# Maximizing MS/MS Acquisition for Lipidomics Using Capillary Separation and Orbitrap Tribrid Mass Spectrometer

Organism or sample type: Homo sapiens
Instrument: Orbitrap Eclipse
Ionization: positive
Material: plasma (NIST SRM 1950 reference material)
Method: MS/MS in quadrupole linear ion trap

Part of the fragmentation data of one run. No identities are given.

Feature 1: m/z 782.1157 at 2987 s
mz,intensity
86.076,3
88.076,30
89.084,1
184.052,100
468.671,2
469.065,2
483.511,1
483.898,1
486.897,1
496.268,1
510.917,6
511.325,2
525.888,5
526.461,1
552.492,1
553.030,20
557.854,5
577.451,1
585.049,9
589.233,1
599.515,3
723.483,2

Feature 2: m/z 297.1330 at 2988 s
mz,intensity
54.913,47
57.055,34
68.973,13
71.017,10
73.051,20
73.930,5
75.046,5
81.048,27
83.055,14
84.981,7
87.025,4
88.030,4
91.123,22
93.103,9
97.135,9
99.112,4
111.118,8
121.111,6
133.021,6
134.967,5
149.029,4
159.160,4
181.113,7
199.185,4
209.043,3
224.920,25
225.227,18
225.757,6
226.108,21
227.015,100
228.929,14
237.145,4
279.103,6
281.050,11
283.044,21
297.135,25

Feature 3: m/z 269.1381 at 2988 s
mz,intensity
55.965,10
57.016,38
57.892,4
58.942,3
69.017,5
69.955,3
71.075,25
81.976,3
83.093,3
83.950,7
84.942,6
94.939,8
98.102,3
98.995,100
100.032,87
102.943,3
105.065,7
116.124,5
123.159,4
127.014,4
140.013,3
145.027,5
147.162,3
149.117,4
149.832,6
152.063,4
153.021,8
154.144,5
155.140,3
158.078,32
196.224,4
197.994,3
210.143,5
214.165,3
233.997,4
241.912,4

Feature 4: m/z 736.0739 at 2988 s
mz,intensity
74.044,18
102.035,100
371.002,3
383.868,4
398.481,6
400.084,5
413.380,4
426.167,4
440.029,4
440.925,4
441.839,6
442.749,3
467.700,4
468.099,14
483.340,3
508.915,6
509.651,9
510.002,10
510.509,4
513.868,3
524.873,3
525.183,7
525.741,3
527.968,3
538.600,6
551.060,5
551.921,22
552.327,6
552.985,4
578.851,5
583.979,11
588.956,4
599.035,5
620.895,3
657.944,6
717.956,3

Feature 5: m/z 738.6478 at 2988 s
mz,intensity
86.051,7
88.068,4
103.005,1
104.026,2
184.010,100
185.047,21
252.118,1
325.070,1
393.952,1
419.946,2
427.816,1
430.920,1
441.227,2
467.733,1
473.253,2
492.419,1
492.873,1
507.704,1
512.754,2
513.530,1
521.878,2
530.671,1
535.034,6
537.547,1
540.966,4
555.860,1
556.437,3
588.252,1
606.757,2
617.017,4
620.626,1
648.971,1
710.902,2
711.532,2
721.293,3
721.837,2

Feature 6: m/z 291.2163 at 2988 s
mz,intensity
56.938,36
58.960,18
68.931,4
70.977,7
74.067,4
80.941,10
85.060,12
95.091,14
97.106,8
98.999,4
104.989,15
109.098,7
111.126,5
120.977,100
122.966,11
125.065,4
135.063,6
137.111,11
150.894,10
161.166,6
162.937,6
174.932,7
177.020,6
179.057,18
187.195,5
191.134,5
196.972,51
201.072,4
213.123,13
219.021,7
221.216,4
230.861,7
245.207,6
246.787,5
263.132,6
273.203,22

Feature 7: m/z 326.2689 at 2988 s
mz,intensity
44.912,6
57.009,14
57.983,2
58.955,49
66.930,2
70.055,3
73.029,2
82.928,2
85.059,5
86.081,3
88.123,12
89.039,17
94.027,2
99.103,2
102.084,5
117.048,7
121.028,11
147.190,3
165.015,10
175.082,8
180.810,2
182.927,11
183.792,2
195.006,2
198.105,3
207.124,3
219.193,2
223.898,2
241.994,100
244.011,3
248.908,2
250.896,2
251.860,3
252.213,3
267.965,3
284.046,9

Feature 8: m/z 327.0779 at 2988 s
mz,intensity
69.092,1
70.952,4
72.965,6
91.050,7
97.113,5
98.923,18
102.068,13
111.137,3
116.928,2
123.114,1
153.104,4
154.057,3
163.120,1
167.125,2
170.962,1
180.221,3
214.977,2
215.951,2
221.075,55
224.180,2
224.996,29
226.151,3
227.142,5
230.137,6
232.941,1
233.257,2
233.833,2
234.199,3
238.006,2
238.986,100
250.922,2
252.008,4
258.932,2
268.307,2
275.309,1
286.214,3

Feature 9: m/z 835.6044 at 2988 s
mz,intensity
73.900,3
81.049,2
86.084,13
102.059,8
146.976,4
151.971,3
184.063,100
185.131,19
201.868,4
223.122,4
285.127,3
301.882,2
343.726,3
398.032,4
406.200,2
465.401,3
485.439,5
528.570,2
529.133,3
537.471,2
538.562,4
550.164,4
551.440,5
563.788,6
564.676,7
565.616,4
577.813,5
643.003,3
654.437,8
654.881,15
673.260,4
681.903,3
778.332,3
778.727,29
781.471,3
819.620,4

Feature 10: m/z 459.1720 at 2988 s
mz,intensity
73.020,27
73.984,16
82.940,8
91.006,29
119.048,8
149.016,85
149.991,51
159.107,28
167.041,48
167.893,37
202.094,16
221.047,35
222.061,64
225.071,64
226.041,100
226.795,18
228.071,9
239.122,55
240.072,56
280.729,10
284.974,9
285.355,10
295.147,14
296.293,30
298.894,27
299.313,26
299.950,71
304.156,8
356.043,9
368.915,9
370.025,23
370.352,11
383.196,30
424.255,9
426.995,8
442.274,10

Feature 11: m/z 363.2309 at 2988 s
mz,intensity
57.001,43
59.907,4
67.023,3
69.090,2
71.089,2
85.028,2
88.074,1
89.000,2
93.125,1
99.005,2
105.117,2
121.158,3
123.150,2
140.009,1
142.993,2
148.926,100
162.927,1
165.171,2
166.862,2
167.204,2
195.154,4
209.110,2
215.001,2
251.012,10
261.205,1
271.060,3
307.014,1
320.747,1
345.197,5

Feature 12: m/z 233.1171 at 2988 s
mz,intensity
54.902,14
56.922,44
58.911,25
70.965,4
81.006,6
82.968,6
92.955,4
95.044,17
96.952,5
105.056,7
107.013,7
109.020,9
116.997,4
121.056,10
123.077,5
131.011,6
135.045,11
145.008,6
146.979,6
149.111,11
158.964,6
161.013,6
163.047,7
171.000,4
173.099,13
174.842,5
176.862,7
177.930,3
186.815,4
187.201,5
191.185,18
197.103,4
215.148,24
217.088,10
218.037,5
233.119,100

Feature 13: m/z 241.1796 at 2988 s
mz,intensity
54.957,76
56.984,100
67.043,14
69.042,77
71.055,53
72.931,23
83.039,91
85.049,49
87.079,15
90.985,27
92.976,16
95.077,26
97.014,41
100.015,15
105.099,33
107.062,17
109.103,49
111.060,46
113.027,19
114.096,16
114.992,15
121.083,56
123.104,35
124.999,24
133.170,19
139.173,36
143.101,19
157.134,24
159.120,27
165.114,14
181.043,32
184.935,28
195.077,17
198.990,14
213.101,15
223.060,69

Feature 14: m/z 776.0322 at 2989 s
mz,intensity
102.126,9
356.725,17
357.178,6
384.978,45
399.844,18
400.765,9
425.652,13
426.821,46
440.686,7
441.843,24
442.952,12
468.786,30
469.148,25
479.847,6
483.577,10
484.010,22
509.790,6
510.959,100
514.383,7
514.884,43
515.828,16
521.805,9
525.839,12
526.929,21
538.033,9
542.897,47
551.779,6
553.019,16
563.872,10
564.820,7
579.019,55
591.710,9
592.052,6
606.027,44
611.018,6
716.030,52

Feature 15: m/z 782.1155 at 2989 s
mz,intensity
86.061,4
88.092,34
89.037,2
102.106,3
125.000,2
184.120,100
185.036,12
201.248,2
385.466,2
385.868,3
389.122,1
426.926,3
427.759,2
469.790,4
497.242,2
511.876,5
512.213,3
521.211,2
525.976,2
526.859,3
527.365,2
552.950,5
553.942,17
558.777,1
584.772,1
585.987,17
589.702,3
600.468,5
608.608,2
616.804,2
672.787,2
723.334,2
724.517,3
733.300,2
739.644,2
758.830,2

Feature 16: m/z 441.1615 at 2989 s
mz,intensity
54.970,4
59.070,3
71.056,4
85.073,3
88.077,3
95.119,4
100.956,6
120.989,3
123.004,4
153.141,3
159.048,9
162.963,3
181.016,6
247.212,4
249.009,3
277.977,3
315.206,3
327.667,6
328.973,3
333.763,4
336.237,3
339.346,4
351.395,3
352.015,100
354.426,4
354.868,5
356.880,19
357.320,7
359.142,3
370.248,4
370.711,9
371.059,10
381.136,3
385.156,7
399.059,8
413.238,3

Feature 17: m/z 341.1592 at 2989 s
mz,intensity
54.988,14
56.890,18
67.044,3
69.011,5
71.029,11
73.090,100
74.967,3
78.975,2
81.041,6
83.064,6
85.070,6
90.970,73
93.002,2
95.133,6
99.062,84
102.140,3
111.124,2
123.057,3
125.082,4
135.104,2
145.066,2
163.065,1
180.878,2
209.078,1
243.055,2
245.208,2
250.209,3
255.106,1
268.852,2
285.102,3
298.914,3
305.185,2
322.991,2
323.364,2
324.293,2
325.046,31

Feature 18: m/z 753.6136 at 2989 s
mz,intensity
71.016,2
86.048,3
88.003,1
104.101,3
124.860,1
184.074,100
184.966,16
186.009,15
331.382,2
354.681,1
377.315,1
414.269,1
425.281,1
482.340,1
502.934,2
513.855,2
550.908,1
570.781,2
648.660,1

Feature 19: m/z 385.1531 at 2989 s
mz,intensity
73.077,23
74.918,8
84.054,7
91.061,26
98.961,7
123.000,8
124.989,6
147.092,6
149.074,32
150.047,9
151.023,18
167.138,26
169.098,21
221.127,35
222.016,8
222.988,32
225.065,72
226.153,27
227.032,100
228.766,7
238.936,26
239.253,9
239.949,14
241.135,48
243.143,7
283.198,20
297.149,27
297.888,11
299.043,21
301.032,21
315.087,17
327.011,7
331.096,7
356.702,9
358.740,67
369.385,8

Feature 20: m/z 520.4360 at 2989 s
mz,intensity
83.072,3
84.916,1
88.113,17
88.862,3
102.136,100
104.118,28
120.871,2
123.044,2
124.915,2
130.165,3
133.075,4
149.151,3
158.963,6
160.026,3
161.005,2
167.115,3
167.999,3
184.060,31
211.096,2
220.952,3
223.899,1
231.233,2
264.263,3
266.837,1
276.217,1
281.220,1
298.922,3
299.228,2
300.011,5
334.249,1
365.041,1
371.310,2
387.034,2
416.102,2
484.252,2
502.348,8

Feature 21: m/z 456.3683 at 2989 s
mz,intensity
72.922,2
73.976,8
87.106,2
88.040,11
89.090,3
102.116,100
123.058,1
131.066,1
145.084,1
160.099,2
164.794,2
230.185,2
231.859,2
232.211,2
242.810,2
243.266,2
245.158,5
261.313,2
277.196,2
285.280,2
295.231,2
309.292,2
310.351,1
319.050,2
334.343,2
353.278,2
356.325,4
356.851,2
362.063,2
375.721,3
384.282,1
395.728,2
403.655,1
410.906,2
438.407,2
439.348,7

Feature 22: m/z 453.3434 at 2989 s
mz,intensity
59.948,4
83.051,4
84.998,4
93.083,4
95.041,5
100.130,4
122.908,5
133.122,5
134.117,4
154.950,4
209.239,23
210.116,10
219.134,6
226.088,13
245.111,4
253.146,8
277.230,4
294.987,4
297.741,3
306.972,14
307.325,6
326.258,11
327.142,11
333.103,5
336.146,3
339.811,4
340.195,8
343.159,6
389.679,10
409.382,6
417.400,6
421.403,4
425.064,6
435.248,100
435.980,7
444.433,4

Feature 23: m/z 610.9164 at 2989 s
mz,intensity
72.994,11
73.994,6
85.013,5
103.021,4
148.982,7
166.940,8
221.058,6
221.973,5
239.052,15
239.911,10
256.961,6
284.953,26
285.859,6
299.049,16
300.297,7
354.945,39
355.258,15
355.729,14
356.154,100
399.734,7
415.215,8
416.168,4
420.792,5
425.151,4
426.716,16
468.977,10
472.772,5
483.978,5
486.980,5
504.819,6
510.836,9
511.157,16
514.654,5
514.956,5
542.962,13
592.456,6

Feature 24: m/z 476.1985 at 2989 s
mz,intensity
88.124,100
102.114,28
123.149,14
142.093,73
148.999,21
149.939,36
166.928,14
168.949,12
202.018,28
221.000,39
222.085,16
222.880,20
223.181,24
224.029,16
224.860,11
225.166,36
226.093,34
226.919,48
228.121,27
238.945,37
239.827,23
240.957,16
242.015,33
284.869,16
295.960,14
296.804,25
297.186,19
298.092,66
298.952,32
299.842,26
300.939,53
301.998,32
355.905,16
372.041,83
397.385,12
461.152,15

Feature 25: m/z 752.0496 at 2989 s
mz,intensity
71.943,22
74.024,38
89.046,100
116.063,28
184.053,31
206.244,30
222.943,31
229.015,40
285.114,47
313.349,53
341.377,21
366.716,41
399.728,47
401.437,33
401.822,24
450.305,29
468.844,66
481.742,21
496.305,57
500.356,31
509.230,34
509.821,35
522.247,21
522.992,31
524.879,26
530.386,29
540.614,21
552.145,31
558.935,32
563.109,21
581.838,45
628.624,29
631.871,41
636.434,36
646.305,20
692.156,51

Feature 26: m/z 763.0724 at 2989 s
mz,intensity
88.079,28
102.103,100
184.101,12
185.119,6
202.079,3
240.942,6
287.185,3
300.865,5
318.051,5
360.949,5
409.216,4
421.797,6
455.834,6
468.741,4
469.209,6
486.556,4
489.065,3
525.138,3
526.535,6
530.856,4
531.532,6
533.096,5
537.914,7
578.318,4
584.578,4
609.075,9
619.744,10
620.430,4
621.479,4
629.724,4
631.246,4
652.609,10
656.329,4
692.916,4
744.766,4
746.061,4

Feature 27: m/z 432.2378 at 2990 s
mz,intensity
56.936,5
68.976,3
70.989,4
72.935,5
73.973,6
88.081,16
89.048,8
98.894,6
102.127,13
111.097,2
119.038,100
123.163,3
128.904,5
129.961,2
132.958,3
135.128,30
139.942,3
158.914,6
167.029,7
167.998,4
179.876,2
209.071,4
271.125,4
281.009,3
283.897,2
319.304,2
338.681,2
343.205,3
345.876,2
358.092,3
358.728,4
361.136,7
362.048,13
373.390,3
415.158,3
432.239,10

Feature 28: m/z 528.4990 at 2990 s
mz,intensity
60.916,2
85.108,3
102.078,100
104.083,17
184.057,24
202.086,1
246.151,1
325.677,2
345.066,1
355.971,1
375.308,1
411.079,1
413.301,1
445.857,1
469.469,1
511.287,5

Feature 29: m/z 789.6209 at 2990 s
mz,intensity
85.991,3
87.076,2
146.933,1
184.054,100
185.054,21
186.009,8
730.454,1
753.612,1

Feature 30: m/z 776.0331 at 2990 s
mz,intensity
88.028,25
102.121,100
184.234,12
358.904,12
386.844,14
402.408,11
427.747,16
428.772,35
443.729,21
470.735,55
481.893,17
485.567,11
485.971,27
498.267,10
511.508,13
511.948,11
512.828,54
514.973,10
516.749,49
517.316,11
526.907,12
527.841,10
543.848,11
544.722,13
545.081,18
548.723,13
549.029,11
554.914,20
555.299,14
566.887,19
580.776,29
581.236,52
593.931,17
607.961,27
717.979,34
741.673,14

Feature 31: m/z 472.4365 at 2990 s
mz,intensity
58.986,4
70.968,4
74.050,6
88.046,37
89.035,10
96.937,3
102.071,100
103.103,4
113.121,6
114.934,10
123.143,4
138.108,4
146.995,4
177.997,5
212.861,10
231.224,13
234.991,8
291.268,5
303.315,3
319.197,3
356.707,12
360.699,8
367.771,3
377.442,4
378.216,6
384.301,5
384.920,3
387.898,4
388.889,4
390.348,3
402.856,3
426.137,5
430.884,7
442.198,9
454.230,10
472.437,25

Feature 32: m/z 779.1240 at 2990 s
mz,intensity
88.066,100
102.045,65
103.097,14
202.140,8
387.401,11
427.744,11
428.683,22
429.936,15
440.860,17
455.650,10
467.543,13
471.820,63
476.286,9
482.730,12
487.889,17
512.826,11
513.655,14
514.150,11
516.045,10
516.895,9
517.610,14
522.789,15
528.839,12
539.960,13
546.142,25
549.977,43
554.140,10
567.056,17
570.695,10
579.832,13
581.832,31
585.409,10
627.870,12
718.783,20
719.121,9
761.613,9

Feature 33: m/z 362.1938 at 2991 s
mz,intensity
71.072,12
73.879,8
83.046,14
88.115,100
91.917,11
99.040,43
102.139,13
113.140,9
121.099,14
128.974,22
129.964,19
156.844,8
162.089,11
175.914,8
177.054,9
181.854,8
196.893,8
206.041,15
207.025,8
232.286,12
239.048,11
239.966,10
244.864,15
260.088,14
276.233,11
285.277,8
291.820,17
308.732,9
316.929,13
319.938,22
326.888,17
327.404,10
334.214,38
338.014,12
344.057,52
344.957,15

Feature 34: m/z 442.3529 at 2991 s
mz,intensity
56.974,2
58.959,21
60.076,7
88.061,100
95.039,4
99.001,45
99.997,15
102.130,32
103.088,3
112.015,4
115.055,3
116.900,3
119.151,4
123.086,2
127.065,4
138.934,2
148.046,3
170.969,4
174.847,3
184.117,3
184.948,3
300.239,3
323.206,2
327.069,3
344.907,3
352.989,17
353.432,6
357.091,4
372.775,11
373.265,3
382.712,5
384.742,6
400.730,5
406.841,5
424.988,5
428.207,2

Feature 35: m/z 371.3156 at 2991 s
mz,intensity
71.063,18
73.053,99
73.978,14
74.933,19
90.950,78
91.964,7
93.037,41
97.072,13
98.877,16
101.127,19
102.012,11
109.054,7
111.086,33
113.147,7
129.017,45
130.105,7
147.132,10
148.060,6
149.017,14
151.049,7
162.036,6
187.065,13
189.142,6
268.079,8
269.164,8
271.021,31
285.009,40
286.019,24
287.060,100
300.104,9
301.097,13
313.311,9
355.067,45
357.045,50
357.442,16
360.059,20

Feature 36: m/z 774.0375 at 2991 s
mz,intensity
97.030,1
149.085,2
166.918,1
168.951,2
184.024,2
221.066,2
224.992,4
225.923,2
227.188,2
239.086,5
240.165,2
296.944,3
299.137,2
314.296,100
354.950,3
382.904,5
424.718,4
425.049,2
466.901,10
470.844,2
481.766,3
482.094,3
482.965,2
493.818,2
507.977,2
508.886,13
509.393,3
512.801,8
523.728,2
540.834,6
550.944,3
563.026,2
576.961,7
590.113,2
603.879,3
714.086,13

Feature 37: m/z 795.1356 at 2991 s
mz,intensity
102.108,100
111.001,2
122.916,2
184.086,4
184.835,4
199.824,2
352.306,3
356.849,2
383.398,2
398.038,3
398.778,4
400.821,3
411.138,3
425.722,2
428.298,2
439.779,2
441.076,3
467.924,3
468.949,2
482.722,2
523.605,2
524.909,10
526.134,2
548.129,2
551.108,3
551.702,4
552.093,11
552.775,5
555.698,2
584.041,13
588.271,2
651.524,2
667.923,2
696.605,2
716.505,2
740.533,2

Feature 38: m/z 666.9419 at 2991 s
mz,intensity
83.085,3
95.069,4
109.072,5
121.072,3
123.015,4
135.137,9
147.075,10
149.059,8
161.106,11
163.128,3
175.179,7
188.987,3
201.194,3
203.071,3
219.226,4
229.210,4
243.271,8
247.224,6
257.151,3
273.237,3
368.932,3
369.407,100
370.353,4
431.435,3
431.784,3
432.230,4
458.018,2
458.684,5
459.093,2
500.925,5
515.629,4
515.991,3
529.944,4
542.934,4
582.876,3
624.885,11

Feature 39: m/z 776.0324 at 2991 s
mz,intensity
102.121,100
285.276,15
359.823,14
429.720,18
430.104,22
444.066,16
444.847,26
471.873,54
481.881,21
482.904,18
486.083,34
486.523,16
486.857,23
487.920,23
506.522,15
512.965,15
513.932,65
516.901,34
517.624,31
518.007,31
523.082,15
524.821,14
529.761,38
532.694,14
544.831,18
545.721,25
550.044,21
554.985,19
556.191,15
567.105,25
580.819,16
581.915,64
595.143,19
654.676,16
718.843,36
719.209,28

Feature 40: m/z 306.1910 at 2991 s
mz,intensity
54.893,5
56.944,5
71.015,6
73.049,7
84.998,1
86.014,2
87.056,1
96.107,1
99.038,100
106.905,2
111.125,2
112.991,6
120.939,1
129.029,2
138.093,2
138.972,2
145.087,1
163.183,2
163.997,5
164.954,1
175.013,2
185.142,1
187.191,1
216.056,1
217.999,2
219.912,2
220.274,1
231.247,2
233.241,2
234.926,2
236.079,1
246.064,2
259.806,3
270.125,2
288.229,4
289.159,2
